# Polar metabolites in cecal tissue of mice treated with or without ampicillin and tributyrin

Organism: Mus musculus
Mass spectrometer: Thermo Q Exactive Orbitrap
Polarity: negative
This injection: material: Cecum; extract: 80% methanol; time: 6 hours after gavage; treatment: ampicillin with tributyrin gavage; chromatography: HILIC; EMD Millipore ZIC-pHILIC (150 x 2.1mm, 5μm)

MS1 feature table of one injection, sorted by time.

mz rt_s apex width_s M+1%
253.119 580 6.4e4 15 -
105.046 580 6.3e4 11 -
173.046 580 5.4e4 28 -
108.057 580 5.3e4 11 -
440.150 581 6.9e4 24 24
598.151 581 6.5e4 17 24
266.089 582 2.4e5 17 -
291.099 582 8.4e4 15 -
481.208 582 1.8e5 21 30
616.292 582 5.9e4 41 37
486.642 582 5.2e4 26 41
61.008 584 1.2e5 15 -
62.985 584 1.1e5 36 -
145.014 584 8.0e4 115 -
261.109 586 1.1e5 17 -
93.010 586 5.0e4 6 -
157.052 588 8.6e4 28 -
577.121 588 1.2e5 28 30
126.905 590 2.5e5 32 -
196.028 590 1.5e5 21 -
112.988 590 9.7e4 66 -
220.510 590 9.5e4 21 -
146.046 590 9.5e4 24 -
285.040 590 9.0e4 17 -
61.972 590 6.5e4 37 -
63.993 591 1.9e5 41 -
201.058 591 1.1e5 13 -
253.031 591 1.1e5 43 -
350.120 591 1.1e5 13 -
131.084 591 5.7e4 17 -
136.040 591 5.6e4 13 -
446.116 592 1.5e5 15 35
72.992 593 2.5e5 6 -
326.124 593 5.6e4 23 -
492.079 594 1.1e5 15 22
489.104 594 9.3e4 26 -
163.061 595 3.3e5 17 -
146.966 595 1.7e5 17 -
178.018 597 3.2e5 23 -
429.083 597 1.4e5 19 -
